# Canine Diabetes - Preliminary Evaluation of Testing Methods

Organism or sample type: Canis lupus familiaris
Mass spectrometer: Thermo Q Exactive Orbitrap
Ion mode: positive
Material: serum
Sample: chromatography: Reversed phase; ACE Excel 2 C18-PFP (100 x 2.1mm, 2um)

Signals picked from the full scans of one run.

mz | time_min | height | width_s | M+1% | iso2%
128.054 | 6.48 | 8.4e4 | 7 | - | -
136.076 | 6.50 | 7.2e5 | 4 | - | -
82.537 | 6.50 | 6.5e5 | 84 | - | -
231.073 | 6.50 | 2.1e5 | 4 | - | -
120.044 | 6.50 | 2.0e5 | 4 | - | -
94.065 | 6.50 | 1.8e5 | 4 | - | -
146.060 | 6.50 | 1.4e5 | 4 | - | -
115.039 | 6.50 | 1.3e5 | 5 | - | -
293.044 | 6.50 | 1.1e5 | 3 | - | -
255.097 | 6.50 | 1.1e5 | 3 | - | -
83.037 | 6.50 | 8.7e4 | 37 | - | -
143.039 | 6.51 | 4.2e5 | 104 | - | -
202.143 | 6.51 | 2.6e5 | 3 | - | -
160.097 | 6.51 | 1.8e5 | 3 | - | -
162.998 | 6.53 | 4.0e5 | 112 | - | -
140.107 | 6.53 | 1.8e5 | 10 | - | -
152.128 | 6.53 | 1.3e5 | 7 | - | -
90.550 | 6.53 | 1.0e5 | 15 | - | -
255.242 | 6.55 | 9.4e4 | 12 | 19 | -
180.102 | 6.58 | 2.2e5 | 3 | - | -
128.125 | 6.58 | 1.4e5 | 14 | - | -
208.100 | 6.58 | 1.1e5 | 3 | - | -
267.077 | 6.59 | 3.3e5 | 3 | - | -
245.095 | 6.59 | 2.4e5 | 3 | - | -
166.122 | 6.59 | 9.9e4 | 15 | - | -
159.113 | 6.59 | 9.0e4 | 4 | - | -
100.510 | 6.61 | 2.0e5 | 82 | - | -
146.810 | 6.61 | 8.2e4 | 8 | 36 | -
150.049 | 6.62 | 7.3e5 | 2 | - | -
287.073 | 6.62 | 4.5e5 | 3 | - | -
242.099 | 6.62 | 4.3e5 | 2 | - | -
144.102 | 6.62 | 2.0e5 | 6 | - | -
282.118 | 6.62 | 1.9e5 | 3 | - | -
170.562 | 6.63 | 4.4e5 | 2 | 16 | -
171.112 | 6.63 | 4.1e5 | 4 | - | -
119.049 | 6.63 | 3.1e5 | 3 | - | -
99.080 | 6.63 | 2.0e5 | 3 | - | -
128.054 | 6.63 | 1.8e5 | 3 | - | -
180.063 | 6.63 | 1.6e5 | 10 | - | -
438.416 | 6.63 | 1.5e5 | 8 | 28 | -
139.544 | 6.63 | 1.3e5 | 8 | - | -
243.133 | 6.63 | 1.0e5 | 4 | - | -
112.075 | 6.63 | 9.6e4 | 10 | - | -
240.180 | 6.65 | 7.6e5 | 3 | - | -
212.149 | 6.65 | 3.6e5 | 3 | - | -
134.045 | 6.65 | 2.3e5 | 3 | - | -
77.999 | 6.65 | 1.6e5 | 45 | - | -
221.092 | 6.66 | 8.1e5 | 3 | 14 | -
262.164 | 6.66 | 2.8e5 | 2 | - | -
146.060 | 6.67 | 4.3e5 | 2 | - | -
193.097 | 6.67 | 2.2e5 | 3 | - | -
211.107 | 6.67 | 2.1e5 | 3 | - | -
137.046 | 6.69 | 1.6e5 | 3 | - | -
150.091 | 6.70 | 4.6e5 | 3 | 10 | -
90.503 | 6.70 | 1.1e5 | 21 | - | -
90.507 | 6.70 | 9.6e4 | 7 | - | -
190.143 | 6.72 | 2.9e5 | 3 | - | -
100.112 | 6.72 | 2.1e5 | 4 | - | -
137.807 | 6.72 | 1.6e5 | 12 | - | -
298.114 | 6.72 | 1.5e5 | 3 | - | -
234.123 | 6.72 | 1.2e5 | 8 | - | -
183.112 | 6.72 | 8.6e4 | 4 | - | -
202.143 | 6.73 | 7.6e5 | 3 | - | -
151.061 | 6.73 | 6.9e5 | 3 | - | -
283.103 | 6.73 | 6.5e5 | 3 | - | -
227.102 | 6.73 | 6.1e5 | 3 | - | -
206.206 | 6.73 | 3.7e5 | 12 | 23 | -
216.123 | 6.73 | 2.8e5 | 2 | - | -
174.055 | 6.73 | 1.4e5 | 4 | - | -
133.544 | 6.74 | 1.3e5 | 4 | - | -
146.081 | 6.76 | 2.2e5 | 4 | - | -
233.091 | 6.76 | 1.7e5 | 3 | - | -
109.076 | 6.76 | 1.1e5 | 3 | - | -
170.081 | 6.77 | 1.9e5 | 3 | - | -
247.166 | 6.77 | 1.5e5 | 9 | - | -
90.550 | 6.77 | 9.5e4 | 8 | - | -
209.101 | 6.77 | 9.5e4 | 4 | - | -
231.083 | 6.77 | 9.2e4 | 3 | - | -
267.097 | 6.79 | 2.4e5 | 3 | - | -
189.123 | 6.80 | 2.9e5 | 3 | - | -
102.006 | 6.80 | 1.1e5 | 9 | - | -
196.096 | 6.81 | 1.1e5 | 2 | - | -
138.091 | 6.82 | 1.0e6 | 3 | - | -
152.128 | 6.82 | 1.8e5 | 3 | - | -
180.159 | 6.82 | 1.5e5 | 3 | - | -
231.170 | 6.82 | 1.5e5 | 3 | - | -
170.117 | 6.82 | 1.0e5 | 3 | - | -
247.128 | 6.84 | 6.8e5 | 4 | - | -
210.076 | 6.84 | 8.6e4 | 2 | - | -
191.081 | 6.85 | 2.2e5 | 5 | - | -
165.112 | 6.85 | 1.9e5 | 4 | - | -
193.097 | 6.85 | 1.8e5 | 3 | - | -
243.073 | 6.85 | 1.6e5 | 3 | - | -
175.086 | 6.85 | 1.4e5 | 3 | - | -
415.118 | 6.85 | 1.2e5 | 3 | - | -
187.094 | 6.85 | 1.0e5 | 4 | - | -
178.099 | 6.85 | 9.7e4 | 3 | - | -
208.096 | 6.85 | 9.1e4 | 2 | - | -
221.091 | 6.86 | 8.4e5 | 4 | 13 | -
122.096 | 6.86 | 3.3e5 | 6 | 8 | -
90.507 | 6.86 | 8.4e4 | 5 | - | -
210.562 | 6.88 | 4.7e5 | 2 | - | -
220.117 | 6.88 | 4.0e5 | 2 | - | -
251.077 | 6.89 | 7.7e5 | 2 | - | -
273.059 | 6.89 | 5.4e5 | 2 | - | -
137.046 | 6.89 | 3.0e5 | 2 | - | -
210.112 | 6.89 | 2.3e5 | 29 | - | -
212.206 | 6.91 | 3.9e5 | 12 | 32 | -
129.055 | 6.91 | 3.3e5 | 4 | - | -
207.087 | 6.93 | 8.4e4 | 5 | - | -
183.099 | 6.94 | 5.4e5 | 3 | - | -
143.106 | 6.94 | 3.3e5 | 3 | - | -
141.807 | 6.94 | 1.9e5 | 12 | 37 | -
229.069 | 6.94 | 9.8e4 | 3 | - | -
123.044 | 6.94 | 8.6e4 | 5 | - | -
125.096 | 6.94 | 8.5e4 | 4 | - | -
231.133 | 6.96 | 4.3e5 | 3 | - | -
152.947 | 6.96 | 1.1e5 | 79 | - | -
176.070 | 6.96 | 8.9e4 | 3 | - | -
160.075 | 6.97 | 4.6e5 | 3 | - | -
244.154 | 6.97 | 1.2e5 | 3 | - | -
155.557 | 6.97 | 9.3e4 | 2 | - | -
222.112 | 6.97 | 8.7e4 | 4 | - | -
171.553 | 6.98 | 8.0e5 | 3 | - | -
160.045 | 6.98 | 2.6e5 | 3 | - | -
305.086 | 6.98 | 1.6e5 | 3 | - | -
160.097 | 7.00 | 3.7e5 | 3 | - | -
91.524 | 7.00 | 1.6e5 | 208 | - | -
231.170 | 7.00 | 1.2e5 | 3 | - | -
178.573 | 7.00 | 1.1e5 | 3 | - | -
263.084 | 7.01 | 6.6e5 | 3 | - | -
178.122 | 7.01 | 4.8e5 | 10 | 12 | -
97.514 | 7.01 | 3.1e5 | 99 | - | -
102.062 | 7.01 | 1.2e5 | 13 | - | -
90.550 | 7.01 | 9.9e4 | 3 | - | -
171.112 | 7.02 | 8.3e5 | 3 | - | -
134.044 | 7.02 | 1.7e5 | 3 | - | -
90.507 | 7.02 | 1.1e5 | 6 | - | -
312.129 | 7.04 | 8.2e5 | 3 | - | -
146.060 | 7.04 | 1.4e5 | 4 | - | -
134.036 | 7.05 | 3.4e5 | 4 | - | -
123.040 | 7.05 | 1.1e5 | 220 | - | -
261.130 | 7.06 | 1.0e6 | 3 | 11 | -
256.175 | 7.06 | 8.4e5 | 3 | - | -
284.206 | 7.06 | 3.1e5 | 3 | - | -
208.133 | 7.06 | 1.6e5 | 5 | - | -
101.528 | 7.06 | 1.6e5 | 35 | - | -
154.033 | 7.07 | 7.5e5 | 3 | - | -
107.049 | 7.07 | 3.6e5 | 3 | - | -
232.057 | 7.07 | 2.8e5 | 3 | - | -
88.023 | 7.07 | 2.6e5 | 10 | - | -
136.073 | 7.07 | 1.9e5 | 3 | - | -
182.080 | 7.07 | 1.7e5 | 4 | - | -
113.060 | 7.09 | 5.6e5 | 4 | - | -
126.039 | 7.09 | 2.3e5 | 4 | - | -
308.117 | 7.09 | 1.2e5 | 5 | - | -
135.044 | 7.09 | 9.3e4 | 4 | - | -
140.552 | 7.10 | 2.6e5 | 3 | - | -
142.086 | 7.10 | 2.3e5 | 3 | - | -
229.118 | 7.10 | 1.7e5 | 3 | - | -
244.154 | 7.11 | 3.3e5 | 4 | - | -
77.999 | 7.11 | 1.8e5 | 31 | - | -
83.517 | 7.11 | 1.6e5 | 45 | - | -
247.128 | 7.13 | 6.6e5 | 3 | - | -
172.096 | 7.13 | 4.2e5 | 3 | - | -
194.078 | 7.13 | 4.0e5 | 3 | - | -
156.102 | 7.13 | 2.0e5 | 3 | - | -
230.138 | 7.13 | 1.3e5 | 4 | - | -
171.993 | 7.14 | 5.9e5 | 236 | - | -
89.507 | 7.16 | 1.0e6 | 56 | - | -
99.014 | 7.16 | 2.9e5 | 122 | - | -
91.024 | 7.16 | 2.8e5 | 252 | - | -
147.031 | 7.16 | 1.6e5 | 239 | - | -
173.030 | 7.17 | 4.5e5 | 191 | - | -
176.070 | 7.17 | 1.7e5 | 3 | - | -
275.109 | 7.17 | 1.5e5 | 4 | - | -
225.123 | 7.17 | 1.4e5 | 3 | - | -
241.214 | 7.17 | 1.0e5 | 3 | - | -
209.128 | 7.17 | 8.4e4 | 4 | - | -
130.050 | 7.18 | 5.0e5 | 3 | - | -
178.551 | 7.18 | 4.9e5 | 3 | 15 | -
158.038 | 7.18 | 4.1e5 | 3 | - | -
227.138 | 7.18 | 3.5e5 | 3 | - | -
258.076 | 7.18 | 3.1e5 | 3 | - | -
167.043 | 7.18 | 2.9e5 | 3 | - | -
249.120 | 7.18 | 2.6e5 | 3 | - | -
253.128 | 7.18 | 1.5e5 | 3 | - | -
166.024 | 7.18 | 1.0e5 | 3 | - | -
73.532 | 7.18 | 1.0e5 | 52 | - | -
88.039 | 7.18 | 9.5e4 | 5 | - | -
270.154 | 7.18 | 8.8e4 | 3 | - | -
231.170 | 7.20 | 4.8e5 | 3 | - | -
82.022 | 7.20 | 4.2e5 | 51 | - | -
138.091 | 7.20 | 8.8e4 | 3 | - | -
247.128 | 7.21 | 2.4e5 | 3 | - | -
133.089 | 7.21 | 9.7e4 | 3 | - | -
203.091 | 7.22 | 1.2e5 | 4 | - | -
181.083 | 7.23 | 3.8e5 | 3 | - | -
141.091 | 7.23 | 3.0e5 | 4 | - | -
218.039 | 7.23 | 2.0e5 | 3 | - | -
197.525 | 7.23 | 1.6e5 | 3 | - | -
298.005 | 7.25 | 3.3e5 | 3 | - | -
90.548 | 7.25 | 1.2e5 | 50 | - | -
144.081 | 7.26 | 2.7e5 | 3 | 15 | -
192.068 | 7.27 | 3.3e5 | 3 | - | -
102.091 | 7.27 | 1.1e5 | 38 | - | -
144.065 | 7.27 | 9.2e4 | 5 | - | -
158.117 | 7.29 | 3.4e5 | 3 | - | -
146.980 | 7.29 | 2.8e5 | 22 | - | -
171.112 | 7.29 | 2.2e5 | 3 | - | -
244.154 | 7.30 | 4.9e5 | 3 | - | -
83.517 | 7.30 | 1.5e5 | 3 | - | -
198.122 | 7.30 | 1.2e5 | 4 | - | -
106.029 | 7.30 | 1.2e5 | 37 | - | -
127.039 | 7.31 | 1.9e5 | 7 | - | -
305.156 | 7.32 | 6.4e5 | 3 | - | -
283.174 | 7.32 | 5.7e5 | 3 | - | -
90.505 | 7.32 | 1.1e5 | 21 | - | -
73.532 | 7.32 | 1.1e5 | 23 | - | -
114.127 | 7.32 | 9.1e4 | 3 | - | -
192.138 | 7.34 | 6.0e5 | 4 | 13 | -
100.029 | 7.34 | 3.7e5 | 212 | - | -
223.093 | 7.34 | 1.9e5 | 3 | - | -
139.123 | 7.34 | 8.9e4 | 3 | - | -
232.154 | 7.36 | 7.4e5 | 3 | - | -
235.107 | 7.36 | 9.3e4 | 3 | - | -
181.072 | 7.37 | 2.0e5 | 3 | - | -
172.096 | 7.37 | 8.9e4 | 3 | - | -
255.133 | 7.38 | 4.0e5 | 3 | - | -
225.109 | 7.38 | 2.0e5 | 15 | - | -
236.128 | 7.38 | 1.9e5 | 3 | - | -
83.517 | 7.40 | 1.6e5 | 10 | - | -
258.169 | 7.41 | 4.3e5 | 3 | - | -
367.149 | 7.41 | 2.6e5 | 4 | 16 | -
144.081 | 7.42 | 8.5e5 | 4 | 11 | -
143.073 | 7.42 | 8.1e5 | 3 | - | -
189.525 | 7.42 | 4.6e5 | 3 | - | -
160.075 | 7.42 | 4.4e5 | 3 | - | -
180.519 | 7.42 | 3.7e5 | 3 | - | -
188.128 | 7.42 | 3.7e5 | 3 | - | -
262.014 | 7.42 | 3.5e5 | 3 | - | -
201.033 | 7.42 | 3.4e5 | 3 | - | -
192.069 | 7.42 | 2.1e5 | 3 | - | -
210.111 | 7.42 | 1.2e5 | 5 | - | -
195.112 | 7.42 | 1.0e5 | 5 | - | -
113.096 | 7.43 | 9.1e5 | 4 | - | -
224.068 | 7.43 | 8.2e5 | 3 | 10 | -
279.079 | 7.43 | 2.6e5 | 2 | - | -
319.136 | 7.43 | 1.1e5 | 3 | - | -
89.507 | 7.45 | 1.0e6 | 14 | - | -
314.180 | 7.45 | 1.2e5 | 2 | - | -
97.991 | 7.46 | 5.3e5 | 226 | - | -
136.112 | 7.46 | 3.5e5 | 4 | - | -
223.107 | 7.46 | 3.3e5 | 3 | - | -
92.522 | 7.47 | 5.5e5 | 255 | - | -
140.528 | 7.47 | 3.3e5 | 3 | - | -
206.044 | 7.47 | 1.9e5 | 3 | - | -
172.133 | 7.47 | 1.3e5 | 3 | - | -
131.523 | 7.47 | 1.3e5 | 3 | - | -
209.128 | 7.47 | 8.7e4 | 3 | - | -
132.081 | 7.49 | 7.4e5 | 7 | - | -
179.068 | 7.49 | 1.8e5 | 4 | - | -
97.065 | 7.49 | 8.4e4 | 4 | - | -
82.022 | 7.50 | 4.6e5 | 11 | - | -
281.112 | 7.50 | 1.7e5 | 3 | - | -
170.081 | 7.50 | 1.2e5 | 3 | - | -
183.112 | 7.52 | 7.6e5 | 3 | - | -
243.182 | 7.52 | 4.3e5 | 6 | 31 | -
211.107 | 7.52 | 2.2e5 | 3 | - | -
90.507 | 7.52 | 1.4e5 | 12 | - | -
193.973 | 7.52 | 1.1e5 | 63 | - | -
123.554 | 7.52 | 8.3e4 | 8 | - | -
485.357 | 7.52 | 8.1e4 | 5 | - | -
349.182 | 7.53 | 3.7e5 | 3 | - | -
180.099 | 7.53 | 3.1e5 | 8 | 11 | -
327.200 | 7.53 | 3.0e5 | 3 | - | -
194.175 | 7.53 | 2.3e5 | 9 | 12 | -
117.091 | 7.53 | 2.2e5 | 11 | - | -
158.117 | 7.53 | 1.9e5 | 10 | - | -
178.133 | 7.53 | 1.2e5 | 4 | - | -
216.101 | 7.54 | 2.2e5 | 2 | 12 | -
102.006 | 7.54 | 2.0e5 | 19 | - | -
218.984 | 7.54 | 9.7e4 | 79 | - | -
255.943 | 7.54 | 9.5e4 | 79 | - | -
179.072 | 7.55 | 3.1e5 | 2 | - | -
166.143 | 7.55 | 2.2e5 | 10 | - | -
156.042 | 7.55 | 1.5e5 | 74 | - | -
135.062 | 7.55 | 1.3e5 | 11 | - | -
156.102 | 7.55 | 8.9e4 | 4 | - | -
210.112 | 7.57 | 3.2e5 | 3 | - | -
131.106 | 7.57 | 2.6e5 | 9 | 10 | -
73.065 | 7.57 | 2.4e5 | 11 | 10 | 6
128.049 | 7.57 | 2.0e5 | 3 | 18 | -
248.004 | 7.57 | 1.3e5 | 4 | - | -
147.531 | 7.57 | 1.0e5 | 3 | - | -
267.133 | 7.57 | 9.3e4 | 5 | - | -
89.507 | 7.58 | 1.0e6 | 6 | - | -
224.091 | 7.58 | 4.0e5 | 3 | - | -
130.509 | 7.58 | 1.5e5 | 66 | - | -
183.112 | 7.59 | 9.2e5 | 3 | - | -
83.517 | 7.59 | 1.7e5 | 9 | - | -
77.999 | 7.59 | 1.6e5 | 20 | - | -
172.096 | 7.59 | 1.3e5 | 2 | - | -
190.107 | 7.59 | 8.5e4 | 2 | - | -
261.122 | 7.61 | 1.1e6 | 3 | - | -
77.038 | 7.61 | 1.7e5 | 2 | - | -
163.052 | 7.63 | 1.1e6 | 3 | 12 | -
115.053 | 7.63 | 8.2e5 | 3 | - | -
230.097 | 7.63 | 8.2e5 | 3 | - | -
170.060 | 7.63 | 6.9e5 | 3 | - | -
221.092 | 7.63 | 6.7e5 | 3 | - | -
151.544 | 7.63 | 6.3e5 | 3 | - | -
243.053 | 7.63 | 6.2e5 | 3 | - | -
204.091 | 7.63 | 6.1e5 | 2 | - | -
203.083 | 7.63 | 4.9e5 | 2 | - | -
224.070 | 7.63 | 4.8e5 | 3 | - | -
157.076 | 7.63 | 4.2e5 | 3 | - | -
142.539 | 7.63 | 4.1e5 | 3 | - | -
162.110 | 7.63 | 4.1e5 | 3 | - | -
447.132 | 7.63 | 4.0e5 | 3 | - | -
249.060 | 7.63 | 3.8e5 | 3 | - | -
142.065 | 7.63 | 3.4e5 | 3 | - | -
305.021 | 7.63 | 3.2e5 | 3 | - | -
237.086 | 7.63 | 3.1e5 | 3 | - | -
205.405 | 7.63 | 2.2e5 | 3 | - | -
89.038 | 7.63 | 1.3e5 | 3 | - | -
91.054 | 7.63 | 1.1e5 | 3 | - | -
111.541 | 7.64 | 7.8e5 | 7 | - | -
217.096 | 7.64 | 6.4e5 | 2 | - | -
158.059 | 7.64 | 2.3e5 | 3 | - | -
175.087 | 7.64 | 2.1e5 | 3 | - | -
90.506 | 7.64 | 1.8e5 | 8 | - | -
158.083 | 7.64 | 1.6e5 | 3 | - | -
84.057 | 7.64 | 1.1e5 | 5 | - | -
138.055 | 7.65 | 1.0e6 | 3 | - | -
120.044 | 7.65 | 6.5e5 | 3 | - | -
113.035 | 7.65 | 2.5e5 | 8 | - | -
108.536 | 7.65 | 1.1e5 | 4 | - | -
215.125 | 7.66 | 2.7e5 | 12 | - | -
125.060 | 7.66 | 1.3e5 | 16 | - | -
124.076 | 7.67 | 2.6e5 | 3 | - | -
176.972 | 7.67 | 1.3e5 | 84 | - | -
185.128 | 7.69 | 6.5e5 | 3 | - | -
79.018 | 7.69 | 5.1e5 | 9 | - | -
226.105 | 7.69 | 4.4e5 | 3 | - | -
204.123 | 7.69 | 2.6e5 | 3 | - | -
144.102 | 7.69 | 1.6e5 | 3 | - | -
247.105 | 7.69 | 1.1e5 | 3 | - | -
161.107 | 7.69 | 1.0e5 | 4 | - | -
144.044 | 7.69 | 9.7e4 | 3 | - | -
218.984 | 7.69 | 9.2e4 | 103 | - | -
162.055 | 7.69 | 8.7e4 | 3 | - | -
83.536 | 7.69 | 8.3e4 | 63 | - | -
393.209 | 7.70 | 2.7e5 | 3 | - | -
139.112 | 7.70 | 8.7e4 | 3 | - | -
82.019 | 7.70 | 8.1e4 | 5 | - | -
243.182 | 7.72 | 5.5e5 | 6 | 32 | -
152.534 | 7.72 | 1.6e5 | 3 | - | -
82.022 | 7.73 | 4.9e5 | 6 | - | -
174.112 | 7.74 | 4.2e5 | 3 | - | -
251.102 | 7.74 | 3.9e5 | 3 | - | -
111.117 | 7.74 | 2.9e5 | 3 | - | -
186.054 | 7.74 | 9.7e4 | 3 | - | -
295.128 | 7.75 | 7.1e5 | 3 | - | -
226.104 | 7.77 | 3.2e5 | 3 | - | -
227.138 | 7.77 | 1.5e5 | 3 | - | -
172.956 | 7.77 | 1.2e5 | 140 | - | -
204.123 | 7.77 | 1.1e5 | 3 | - | -
145.086 | 7.77 | 1.0e5 | 3 | - | -
144.102 | 7.77 | 1.0e5 | 3 | - | -
267.180 | 7.77 | 9.2e4 | 4 | - | -
284.206 | 7.77 | 8.2e4 | 4 | - | -
115.075 | 7.78 | 6.4e5 | 4 | 6 | -
253.140 | 7.78 | 1.0e5 | 3 | - | -
114.073 | 7.79 | 1.1e5 | 93 | - | -
158.096 | 7.80 | 6.9e5 | 4 | 11 | -
221.169 | 7.80 | 1.7e5 | 9 | 34 | -
228.062 | 7.80 | 1.2e5 | 3 | - | -
199.987 | 7.82 | 6.4e5 | 215 | - | -
250.053 | 7.82 | 3.4e5 | 3 | - | -
132.102 | 7.82 | 1.8e5 | 5 | - | -
144.081 | 7.82 | 1.8e5 | 3 | - | -
97.534 | 7.83 | 8.2e4 | 106 | - | -
89.507 | 7.84 | 1.1e6 | 19 | - | -
432.280 | 7.84 | 9.2e5 | 3 | - | -
244.154 | 7.84 | 3.6e5 | 3 | - | -
216.101 | 7.84 | 2.2e5 | 3 | 23 | -
437.235 | 7.84 | 1.6e5 | 4 | - | -
141.044 | 7.84 | 1.1e5 | 6 | - | -
267.120 | 7.86 | 3.0e5 | 3 | - | -
278.138 | 7.86 | 1.6e5 | 3 | - | -
227.127 | 7.86 | 9.7e4 | 3 | - | -
185.128 | 7.87 | 7.1e5 | 3 | - | -
79.018 | 7.87 | 4.3e5 | 6 | - | -
209.078 | 7.87 | 3.1e5 | 3 | - | -
204.065 | 7.87 | 2.9e5 | 2 | - | -
169.086 | 7.87 | 2.8e5 | 3 | - | -
160.097 | 7.87 | 1.8e5 | 2 | - | -
204.123 | 7.87 | 1.5e5 | 3 | - | -
232.154 | 7.87 | 1.1e5 | 3 | - | -
